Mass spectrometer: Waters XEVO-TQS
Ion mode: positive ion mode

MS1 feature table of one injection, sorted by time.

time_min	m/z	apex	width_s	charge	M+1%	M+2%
2.50	198.556	3.2e6	84	-	-	-
2.50	277.026	2.9e6	24	-	-	-
2.50	112.917	2.8e6	41	-	-	-
2.50	216.477	2.7e6	27	-	-	-
2.53	195.228	7.3e6	29	-	-	-
2.53	195.100	6.9e6	29	-	-	-
2.53	187.931	6.6e6	47	-	-	-
2.53	194.908	6.1e6	39	-	-	-
2.53	195.036	5.0e6	45	-	-	-
2.53	195.356	4.6e6	84	-	-	-
2.53	194.588	4.5e6	39	-	-	-
2.53	187.611	4.1e6	47	-	-	-
2.53	187.547	3.3e6	24	-	-	-
2.53	196.508	3.2e6	8	-	-	-
2.53	217.053	3.1e6	24	-	-	-
2.53	125.334	2.6e6	27	-	-	-
2.57	155.096	7.2e6	173	-	-	-
2.57	195.164	7.0e6	37	-	-	-
2.57	127.638	6.3e6	167	-	-	-
2.57	194.972	5.6e6	43	-	-	-
2.57	188.123	5.4e6	51	-	-	-
2.57	188.251	5.0e6	51	-	-	-
2.57	125.014	4.7e6	63	-	-	-
2.57	158.681	4.3e6	12	-	-	-
2.57	127.510	4.2e6	77	-	-	-
2.57	196.188	4.1e6	71	-	-	-
2.57	86.931	3.7e6	51	-	-	-
2.57	196.892	3.4e6	53	-	-	-
2.57	277.090	3.2e6	18	-	-	-
2.57	196.252	3.1e6	27	-	-	-
2.57	116.821	3.1e6	18	-	-	-
2.57	217.181	3.1e6	33	-	-	-
2.60	194.780	6.6e6	22	-	-	-
2.60	198.940	4.8e6	128	-	-	-
2.60	187.803	4.7e6	63	-	-	-
2.60	199.452	4.7e6	100	-	-	-
2.60	187.675	4.4e6	65	-	-	-
2.60	216.669	3.7e6	27	-	-	-
2.60	199.324	3.6e6	57	-	-	-
2.60	203.612	3.5e6	16	-	-	-
2.63	124.886	5.7e6	57	-	-	-
2.63	219.422	5.2e6	39	-	-	-
2.63	188.187	4.8e6	59	-	-	-
2.63	194.716	4.7e6	31	-	-	-
2.63	203.932	4.0e6	37	-	-	-
2.63	203.804	3.8e6	29	-	-	-
2.63	204.060	3.6e6	53	-	-	-
2.63	145.432	3.3e6	10	-	-	-
2.63	156.889	3.1e6	22	-	-	-
2.63	227.934	3.1e6	10	-	-	-
2.67	154.392	6.5e6	161	-	-	-
2.67	199.388	5.2e6	67	-	-	-
2.67	198.812	4.2e6	71	-	-	-
2.67	195.484	4.1e6	47	-	-	-
2.67	216.925	3.7e6	18	-	-	-
2.67	181.915	3.6e6	20	-	-	-
2.67	87.187	3.0e6	29	-	-	-
2.70	199.772	7.9e6	106	-	-	-
2.70	196.060	5.0e6	65	-	-	-
2.70	203.996	3.9e6	57	-	-	-
2.70	279.266	3.6e6	86	-	-	-
2.70	149.592	3.3e6	55	-	-	-
2.70	128.918	3.0e6	20	-	-	-
2.74	139.863	2.2e7	230	-	-	-
2.74	139.543	2.0e7	232	-	-	-
2.74	154.584	6.9e6	145	-	-	-
2.74	154.648	6.6e6	206	-	-	-
2.74	162.329	3.3e6	27	-	-	-
2.74	160.729	2.9e6	31	-	-	-
2.77	139.799	2.1e7	228	-	-	-
2.77	124.822	4.6e6	53	-	-	-
2.77	198.492	3.8e6	18	-	-	-
2.77	276.706	3.7e6	41	-	-	-
2.80	139.735	2.2e7	226	-	-	-
2.80	140.247	9.7e6	175	-	-	-
2.80	150.104	3.6e6	22	-	-	-
2.80	124.502	3.6e6	18	-	-	-
2.84	140.055	2.1e7	216	-	-	-
2.84	128.086	7.1e6	77	-	-	-
2.84	155.160	5.4e6	157	-	-	-
2.84	196.764	4.5e6	31	-	-	-
2.84	195.420	4.4e6	67	-	-	-
2.84	155.224	4.4e6	86	-	-	-
2.84	124.630	3.9e6	57	-	-	-
2.84	149.912	3.9e6	31	-	-	-
2.84	177.178	3.3e6	27	-	-	-
2.84	120.598	3.3e6	16	-	-	-
2.84	160.857	3.1e6	16	-	-	-
2.84	276.514	2.8e6	16	-	-	-
2.87	285.027	8.6e6	73	-	-	-
2.87	200.220	4.6e6	100	-	-	-
2.87	250.336	3.7e6	14	-	-	-
2.87	252.384	3.6e6	10	-	-	-
2.87	140.759	2.9e6	12	-	-	-
2.91	285.091	9.1e6	55	-	-	-
2.91	284.771	8.6e6	63	-	-	-
2.91	284.707	7.2e6	63	-	-	-
2.91	128.342	5.1e6	57	-	-	-
2.91	128.982	3.4e6	14	-	-	-
2.94	195.548	4.6e6	69	-	-	-
